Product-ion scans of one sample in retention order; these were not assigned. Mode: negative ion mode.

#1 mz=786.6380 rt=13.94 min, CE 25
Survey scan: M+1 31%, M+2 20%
228.898:4 281.247:3 309.280:100 337.312:12 494.363:9 786.644:56

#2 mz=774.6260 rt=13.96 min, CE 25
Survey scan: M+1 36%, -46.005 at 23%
96.042:5 96.959:23 112.985:85 139.006:100 301.220:6 481.273:6 578.072:5

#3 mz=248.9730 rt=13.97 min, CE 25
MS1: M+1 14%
112.985:8 154.973:2 248.973:100

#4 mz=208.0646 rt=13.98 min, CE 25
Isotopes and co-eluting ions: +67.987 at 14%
92.099:1 110.949:1 122.024:1 164.107:2 208.064:100

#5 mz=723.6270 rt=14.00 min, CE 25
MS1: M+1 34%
87.007:78 88.003:15 109.019:11 115.919:78 115.959:12 116.928:16 272.134:10 283.264:45 301.238:19 303.234:16 333.374:11 383.189:48 419.251:15 439.215:100 526.093:13

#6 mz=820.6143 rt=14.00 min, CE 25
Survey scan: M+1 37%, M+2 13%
102.110:13 102.117:12 110.008:12 115.920:100 158.975:74 301.208:27 380.289:14 382.879:14 687.635:14 770.564:23

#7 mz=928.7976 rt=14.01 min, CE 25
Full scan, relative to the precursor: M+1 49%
112.985:57 138.154:11 158.001:11 164.156:11 221.155:61 236.105:95 293.178:100 566.947:12 612.326:12 641.741:13 700.091:12

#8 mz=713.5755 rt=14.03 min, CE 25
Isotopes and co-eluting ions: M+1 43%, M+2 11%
110.933:4 117.036:5 138.901:5 231.774:5 283.264:78 283.296:6 367.358:7 397.137:5 397.388:5 410.268:5 411.406:7 472.095:5 667.645:100

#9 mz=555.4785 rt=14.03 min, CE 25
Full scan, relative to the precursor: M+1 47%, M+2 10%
272.259:2 301.222:4 402.916:3 555.479:100

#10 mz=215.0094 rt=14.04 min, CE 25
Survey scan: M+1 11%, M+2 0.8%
214.961:1 214.970:1 215.009:100 215.048:1 215.058:1 215.127:1

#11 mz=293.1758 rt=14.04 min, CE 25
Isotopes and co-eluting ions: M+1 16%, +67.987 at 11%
193.159:10 208.065:3 220.147:19 221.154:74 236.105:100 249.186:6 293.178:53

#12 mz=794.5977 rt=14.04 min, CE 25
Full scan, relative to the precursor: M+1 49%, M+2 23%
99.925:4 100.933:8 115.920:100 158.975:66 279.233:3 281.249:5 301.229:8 303.233:9 744.546:3 779.596:5 794.587:6

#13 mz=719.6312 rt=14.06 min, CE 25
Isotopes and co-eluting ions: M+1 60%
84.008:100 110.943:23 301.206:29 301.239:46 634.617:38

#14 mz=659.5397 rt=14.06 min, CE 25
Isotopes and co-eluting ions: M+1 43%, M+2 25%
114.007:82 264.932:77 301.220:86 335.968:91 608.309:100

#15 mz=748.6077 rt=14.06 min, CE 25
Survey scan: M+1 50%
112.985:100 301.225:4

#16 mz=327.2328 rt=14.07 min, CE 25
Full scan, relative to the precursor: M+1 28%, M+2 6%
75.008:17 134.027:11 146.938:15 229.195:18 283.242:56 301.207:25 301.244:22 327.230:100

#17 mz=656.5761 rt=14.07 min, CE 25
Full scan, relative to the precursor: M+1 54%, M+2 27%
84.120:26 112.984:66 133.926:30 194.939:28 248.960:91 301.232:100 325.862:32 373.199:27 393.482:33 401.668:29 520.247:29 592.526:26

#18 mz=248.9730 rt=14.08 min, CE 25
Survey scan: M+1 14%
112.985:9 154.973:3 248.973:100

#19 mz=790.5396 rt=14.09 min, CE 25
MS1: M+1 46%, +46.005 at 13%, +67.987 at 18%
110.939:8 255.232:13 283.270:48 301.226:8 324.400:6 327.233:100 480.310:18 543.217:8 645.456:7 710.854:8 778.237:8 790.531:55

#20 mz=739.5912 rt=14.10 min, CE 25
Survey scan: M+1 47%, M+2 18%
75.057:22 255.232:54 256.235:50 281.247:25 301.217:73 303.232:100 304.236:84 316.000:23

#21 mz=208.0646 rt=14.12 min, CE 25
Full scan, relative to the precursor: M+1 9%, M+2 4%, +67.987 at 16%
96.079:2 110.940:2 135.828:2 144.901:2 163.986:2 164.106:4 208.064:100

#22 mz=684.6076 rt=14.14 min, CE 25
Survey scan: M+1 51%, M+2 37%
213.102:40 301.201:78 301.239:65 525.481:42 540.456:42 611.316:46 684.611:100

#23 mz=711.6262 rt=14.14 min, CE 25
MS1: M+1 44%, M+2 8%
92.938:17 192.232:18 301.223:60 320.250:21 573.966:17 665.625:35 711.625:100

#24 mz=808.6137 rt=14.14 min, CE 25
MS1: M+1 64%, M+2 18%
100.933:7 115.920:100 158.975:76 301.220:3

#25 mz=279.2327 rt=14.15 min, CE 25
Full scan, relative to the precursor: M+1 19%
79.902:1 279.233:100

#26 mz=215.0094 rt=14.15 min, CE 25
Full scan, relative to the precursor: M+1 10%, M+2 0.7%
214.960:1 214.970:1 215.009:100 215.048:1 215.059:1 215.072:1 215.127:1

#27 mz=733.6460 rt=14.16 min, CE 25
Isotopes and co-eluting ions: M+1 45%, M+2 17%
83.024:21 84.008:100 168.114:6 301.207:10 453.153:6 648.630:41

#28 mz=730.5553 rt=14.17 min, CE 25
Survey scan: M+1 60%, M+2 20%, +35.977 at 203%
78.918:12 80.916:100 301.211:6

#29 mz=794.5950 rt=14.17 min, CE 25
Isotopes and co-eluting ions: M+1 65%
100.933:10 112.985:19 115.920:100 144.991:55 158.975:70 216.757:9 279.233:11 283.263:13 301.207:21 301.242:12 303.233:31 331.262:9 509.322:11 702.543:10 748.546:17 768.018:11

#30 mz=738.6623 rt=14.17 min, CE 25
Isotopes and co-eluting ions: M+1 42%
87.008:6 88.003:7 89.023:100 100.879:4 255.234:18 259.243:4 301.235:11 303.233:46 657.226:4 723.585:7

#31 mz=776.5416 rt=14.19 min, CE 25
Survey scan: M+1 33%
126.904:100 139.006:6 168.063:3 301.210:6

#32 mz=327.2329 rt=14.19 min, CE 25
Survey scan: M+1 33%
75.007:19 110.948:13 146.938:16 189.875:11 229.195:12 281.246:11 283.244:60 301.203:25 301.242:26 327.231:100

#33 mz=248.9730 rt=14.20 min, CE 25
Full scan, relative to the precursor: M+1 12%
112.984:7 154.973:1 248.973:100

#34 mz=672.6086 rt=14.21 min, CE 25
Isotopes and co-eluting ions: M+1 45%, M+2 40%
112.985:70 248.960:72 301.233:100 572.232:67 672.604:92

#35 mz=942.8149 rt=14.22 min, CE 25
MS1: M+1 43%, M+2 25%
77.927:10 112.985:19 197.781:12 221.154:73 236.105:86 279.232:70 286.253:10 293.176:100 395.387:21 414.414:12 772.757:11 882.699:41

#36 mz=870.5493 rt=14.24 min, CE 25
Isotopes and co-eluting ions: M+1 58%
76.870:15 112.985:100 164.355:11 180.751:12 231.623:14 411.085:12 830.914:15

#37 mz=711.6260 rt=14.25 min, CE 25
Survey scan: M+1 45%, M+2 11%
105.121:45 301.231:100 372.797:54 381.989:49

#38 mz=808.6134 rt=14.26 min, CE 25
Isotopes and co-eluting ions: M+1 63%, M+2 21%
99.925:4 100.932:9 115.920:100 158.975:85

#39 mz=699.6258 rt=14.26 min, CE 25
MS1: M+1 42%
88.972:41 98.265:32 186.484:35 301.230:100

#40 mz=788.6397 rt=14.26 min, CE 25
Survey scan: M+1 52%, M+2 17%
96.959:3 112.985:100 139.006:15 281.248:10 283.240:4 301.237:6 327.232:10 464.827:3 701.508:3

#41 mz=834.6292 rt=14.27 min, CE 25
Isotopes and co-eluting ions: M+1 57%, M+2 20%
78.958:4 100.933:11 115.920:100 135.921:4 152.995:11 158.975:80 210.059:4 235.009:4 236.147:4 283.265:44 301.239:8 303.234:23 327.236:4 419.256:21 437.268:14 441.003:4 449.928:4 526.320:4 570.408:3 747.499:25 766.536:13 774.654:4

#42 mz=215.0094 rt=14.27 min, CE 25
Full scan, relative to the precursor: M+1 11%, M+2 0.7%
214.960:1 215.009:100 215.128:1

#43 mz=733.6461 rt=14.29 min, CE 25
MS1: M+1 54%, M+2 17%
83.024:20 84.008:100 197.213:6 274.920:6 301.211:9 407.156:7 407.236:7 648.633:32

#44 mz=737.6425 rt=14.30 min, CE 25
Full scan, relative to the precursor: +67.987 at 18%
87.008:100 88.003:49 108.019:11 129.003:13 144.887:12 168.032:16 301.216:31 447.889:15 486.363:15

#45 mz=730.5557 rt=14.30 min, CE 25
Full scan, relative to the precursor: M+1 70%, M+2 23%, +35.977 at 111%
78.918:11 80.916:100 301.235:4

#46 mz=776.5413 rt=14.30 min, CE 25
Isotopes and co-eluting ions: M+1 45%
126.904:100 127.040:4 301.231:4

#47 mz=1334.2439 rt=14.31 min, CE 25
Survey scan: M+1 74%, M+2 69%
301.225:100 346.989:18 499.429:20 552.968:21 636.268:19 657.034:18 684.609:33 697.498:18 1120.600:22 1287.909:23

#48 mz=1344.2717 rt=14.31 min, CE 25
110.937:6 168.041:6 301.232:6 344.379:7 392.393:8 467.430:6 648.631:94 649.633:100 844.683:6 1191.511:6

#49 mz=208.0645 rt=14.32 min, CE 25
89.091:2 107.974:2 140.016:2 164.106:3 208.064:100

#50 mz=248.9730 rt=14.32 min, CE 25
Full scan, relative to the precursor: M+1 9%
112.985:13 248.973:100

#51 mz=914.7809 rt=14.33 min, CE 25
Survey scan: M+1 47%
265.148:100 301.213:5

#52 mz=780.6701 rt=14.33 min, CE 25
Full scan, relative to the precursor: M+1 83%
92.957:18 103.039:68 129.019:23 129.054:16 131.034:100 131.070:41 162.932:17 303.233:26

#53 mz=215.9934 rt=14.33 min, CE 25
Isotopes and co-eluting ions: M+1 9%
144.008:2 172.004:1 215.993:100

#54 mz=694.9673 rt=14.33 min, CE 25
237.222:5 263.238:5 349.348:4 366.375:5 367.357:3 392.390:18 616.604:3 618.619:7 648.631:100 649.633:15

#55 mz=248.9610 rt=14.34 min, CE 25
112.985:100

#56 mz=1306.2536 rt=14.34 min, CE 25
108.044:1 145.138:4 192.965:1 244.232:1 291.791:1 301.217:2 612.608:2 656.621:1 673.625:1 674.627:9 1171.898:1 1288.246:2 1306.254:100

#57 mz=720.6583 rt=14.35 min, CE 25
87.008:5 89.086:5 228.112:9 301.243:5 337.686:5 339.815:5 408.679:5 418.406:12 674.637:100

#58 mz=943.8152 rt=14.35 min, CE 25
75.889:6 220.148:11 221.154:75 222.157:24 236.105:100 237.108:29 293.176:96 294.180:46 301.207:12 301.240:9 563.322:7

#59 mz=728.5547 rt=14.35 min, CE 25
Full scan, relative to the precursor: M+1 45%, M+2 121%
78.918:100

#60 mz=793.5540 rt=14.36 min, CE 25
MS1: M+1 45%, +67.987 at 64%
87.924:10 99.044:7 103.919:27 115.920:12 123.945:11 141.959:5 143.034:8 143.071:10 162.933:6 177.957:8 185.949:7 301.233:8 487.331:8 509.317:26 691.520:5 701.544:9 733.526:10 747.551:50 748.559:9 749.568:10 775.506:14 793.551:100

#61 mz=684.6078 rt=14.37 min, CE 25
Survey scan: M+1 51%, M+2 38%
130.045:27 301.229:100 678.954:35 684.614:78

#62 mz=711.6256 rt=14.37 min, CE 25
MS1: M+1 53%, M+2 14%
89.964:53 118.040:52 120.049:59 301.235:100 392.781:60

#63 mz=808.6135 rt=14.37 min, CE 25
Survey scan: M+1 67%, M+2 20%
99.925:4 100.932:9 115.920:100 158.975:78

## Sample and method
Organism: Mus musculus
MS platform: Thermo Q Exactive Plus Orbitrap
Study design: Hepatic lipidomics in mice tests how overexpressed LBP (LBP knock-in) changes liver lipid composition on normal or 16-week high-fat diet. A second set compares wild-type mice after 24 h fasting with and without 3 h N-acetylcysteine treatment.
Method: negative mode, reversed phase C18
Treatment: 24 h fasting, no NAC
Material: liver
Genotype: wild type
Run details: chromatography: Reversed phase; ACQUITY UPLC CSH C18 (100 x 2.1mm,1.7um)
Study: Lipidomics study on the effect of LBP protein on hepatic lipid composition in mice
